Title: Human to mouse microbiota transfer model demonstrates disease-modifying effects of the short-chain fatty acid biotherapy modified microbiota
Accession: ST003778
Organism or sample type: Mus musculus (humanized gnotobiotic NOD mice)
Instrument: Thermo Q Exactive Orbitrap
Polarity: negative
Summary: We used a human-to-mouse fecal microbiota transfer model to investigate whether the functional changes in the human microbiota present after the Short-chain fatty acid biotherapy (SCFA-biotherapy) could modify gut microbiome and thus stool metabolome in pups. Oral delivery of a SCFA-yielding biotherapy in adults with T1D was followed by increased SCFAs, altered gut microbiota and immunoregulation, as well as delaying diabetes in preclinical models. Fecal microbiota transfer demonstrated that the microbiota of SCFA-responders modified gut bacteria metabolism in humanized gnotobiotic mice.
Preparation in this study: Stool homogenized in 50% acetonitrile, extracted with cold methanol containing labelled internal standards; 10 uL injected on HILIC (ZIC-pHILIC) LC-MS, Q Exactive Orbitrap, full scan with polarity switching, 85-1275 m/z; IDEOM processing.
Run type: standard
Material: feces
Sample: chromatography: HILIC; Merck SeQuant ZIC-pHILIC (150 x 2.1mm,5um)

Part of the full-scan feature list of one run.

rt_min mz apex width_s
14.28 330.8821 3.0e4 18
14.30 570.7869 3.0e4 11
14.31 646.7754 5.1e4 80
14.31 743.7378 3.5e4 25
14.33 292.8970 3.9e4 32
14.33 534.8196 3.0e4 12
14.33 762.7143 2.9e4 11
14.34 556.8043 7.4e4 18
14.34 732.7403 3.1e4 17
14.36 668.7648 4.1e4 16
14.36 173.0455 3.5e4 72
14.36 474.8386 3.1e4 18
14.39 196.0544 1.2e5 17
14.39 348.8868 2.9e4 12
14.42 353.0266 5.5e4 16
14.42 398.8601 3.8e4 5
14.42 426.8395 3.4e4 36
14.44 648.7692 4.3e4 118
14.44 329.8823 3.1e4 95
14.44 285.8787 3.1e4 19
14.44 581.7827 3.1e4 27
14.45 403.8623 3.9e4 23
14.45 858.6983 3.4e4 22
14.45 411.8439 2.9e4 7
14.47 182.9230 5.0e4 231
14.47 197.0554 3.8e4 13
14.47 248.8951 3.2e4 85
14.47 667.7475 3.1e4 26
14.49 100.9741 4.2e4 11
14.49 247.9183 3.0e4 32
14.52 202.0333 3.5e4 17
14.53 146.0247 3.3e4 288
14.55 246.8976 8.1e4 215
14.58 713.4740 1.3e5 194
14.58 261.1374 5.8e4 145
14.58 517.8036 4.3e4 18
14.60 237.0975 5.2e4 13
14.60 140.9338 2.9e4 19
14.61 100.9775 4.0e4 12
14.63 682.7668 3.0e4 11
14.65 490.3055 7.9e4 330
14.65 550.7876 4.2e4 54
14.66 176.0439 8.4e4 21
14.66 216.0367 3.4e4 20
14.68 387.9725 3.5e4 14
14.68 444.8261 3.4e4 17
14.69 96.9849 3.2e4 216
14.73 381.8679 3.8e4 25
14.74 534.8147 2.9e4 14
14.76 100.9928 4.3e4 20
14.76 603.7716 3.6e4 48
14.77 662.7689 4.3e4 9
14.77 651.7754 3.2e4 21
14.79 100.9968 4.4e4 25
14.79 570.7866 3.3e4 26
14.79 601.7996 3.2e4 36
14.81 539.7956 3.7e4 34
14.81 626.7802 3.1e4 18
14.82 100.9785 4.3e4 29
14.84 637.7755 3.4e4 40
14.85 548.8176 4.3e4 19
14.85 740.7310 3.8e4 16
14.85 403.8615 3.1e4 23
14.85 558.7758 2.9e4 35
14.87 146.0459 4.5e4 14
14.87 595.7858 4.3e4 18
14.87 380.8475 3.0e4 20
14.87 768.7289 2.9e4 14
14.89 353.8784 6.3e4 53
14.90 442.8548 6.9e4 69
14.90 250.9216 5.7e4 53
14.90 706.7302 3.9e4 33
14.90 581.7828 3.7e4 37
14.90 587.7999 3.3e4 24
14.90 940.6441 3.3e4 39
14.90 914.7117 3.2e4 8
14.90 614.7649 3.1e4 26
14.90 399.8296 2.9e4 13
14.95 203.0561 6.5e4 16
14.95 858.7070 3.2e4 11
14.95 687.7472 3.1e4 20
14.98 392.8802 5.4e4 29
15.00 696.7728 2.9e4 31
15.01 333.8829 7.9e4 111
15.01 195.0751 4.9e4 12
15.01 250.0786 4.6e4 11
15.01 422.0137 3.6e4 13
15.01 618.7903 3.1e4 5
15.05 145.0982 1.6e5 14
15.05 210.0862 1.1e5 13
15.05 131.0826 5.9e4 13
15.06 316.0502 5.2e4 12
15.08 715.4724 5.8e4 51
15.08 257.0758 3.8e4 13
15.08 341.1087 3.7e4 15
15.09 144.0780 4.6e4 11
15.09 113.0244 4.1e4 13
15.11 87.0451 7.8e4 12
15.13 283.9082 9.7e4 78
15.14 411.8412 4.1e4 86
15.14 459.8419 3.8e4 62
15.14 570.7871 3.0e4 17
15.16 108.0124 5.8e4 13
15.17 512.8253 3.5e4 86
15.19 153.0194 7.4e4 18
15.19 300.8954 5.8e4 68
15.19 453.8314 3.0e4 29
15.21 140.9193 8.8e4 554
15.21 158.0094 6.8e4 12
15.21 100.0404 3.8e4 23
15.22 286.9173 3.4e4 75
15.22 114.0196 3.4e4 19
15.22 609.7862 3.0e4 49
15.24 194.0047 3.9e4 14
15.25 154.0122 8.5e4 14
15.25 531.2549 7.4e4 264
15.25 356.8860 6.9e4 80
15.25 339.8987 5.1e4 65
15.25 690.7570 3.3e4 44
15.27 533.2529 6.9e4 434
15.27 259.9763 3.8e4 13
15.29 337.0556 1.1e5 18
15.29 252.9506 3.6e4 61
15.30 303.9042 7.4e4 82
15.32 808.7485 3.8e4 40
15.32 100.9962 3.5e4 26
15.33 212.9581 1.6e5 69
15.33 323.0285 1.3e5 15
15.33 138.9704 3.6e4 69
15.35 359.8949 4.3e4 86
15.37 116.0717 1.7e5 15
15.40 146.9863 1.6e5 72
15.40 384.8942 1.5e5 78
15.40 386.8657 6.6e4 120
15.43 596.8224 4.7e4 85
15.45 424.8864 6.4e4 74
15.45 406.8613 6.0e4 55
15.45 296.9406 3.9e4 72
15.45 335.9359 2.9e4 15
15.46 278.9298 9.8e4 72
15.48 139.9844 1.4e5 18
15.48 409.8688 6.8e4 75
15.48 269.9645 3.4e4 8
15.49 163.9999 4.0e4 17
15.49 106.9937 3.3e4 40
15.51 318.9223 1.5e5 73
15.54 490.8575 5.5e4 70
15.54 247.9131 5.2e4 84
15.54 100.9785 3.6e4 42
15.56 336.8897 1.1e5 89
15.56 125.0042 5.2e4 53
15.56 230.9260 5.1e4 47
15.56 140.9696 2.9e4 47
15.57 347.0398 1.3e5 15
15.59 280.9005 6.6e4 56
15.59 501.8190 3.5e4 54
15.62 618.7906 3.0e4 16
15.67 346.0557 1.5e5 16
15.69 147.0299 7.5e4 50
15.69 246.9317 6.6e4 80
15.69 418.8688 5.4e4 76
15.69 99.0087 3.0e4 15
15.70 168.9906 1.5e5 16
15.70 227.9169 4.2e4 36
15.70 150.9802 2.9e4 16
15.72 444.8269 4.0e4 42
15.72 581.7830 3.2e4 31
15.72 486.8140 3.0e4 51
15.77 383.8569 4.3e4 78
15.77 536.7879 3.5e4 93
15.77 611.7559 3.1e4 6
15.78 453.8333 3.1e4 38
15.80 728.7168 3.1e4 109
15.83 250.1447 3.1e4 14
15.86 100.9924 3.3e4 24
15.86 94.9911 2.9e4 31
15.88 131.0826 1.2e5 13
15.88 196.0705 3.2e4 14
15.90 392.0427 3.2e4 89
15.91 308.0606 5.4e4 67
15.91 357.8429 3.1e4 13
15.96 96.9600 1.1e5 67
15.96 229.0117 8.7e4 20
15.96 100.9972 3.4e4 16
15.96 188.0176 2.9e4 14
15.98 370.0605 4.3e4 85
15.98 662.7600 2.9e4 10
15.99 423.8319 3.4e4 20
16.01 100.9958 3.8e4 39
16.01 614.7659 3.4e4 56
16.02 405.8463 1.1e5 198
16.02 550.7867 5.0e4 44
16.02 135.0452 4.2e4 22
16.04 466.7897 3.5e4 23
16.07 433.8302 4.6e4 38
16.07 662.7527 2.9e4 41
16.09 287.0807 7.5e4 89
16.09 403.8624 3.6e4 24
16.10 275.0143 4.5e4 16
16.10 330.8728 4.4e4 71
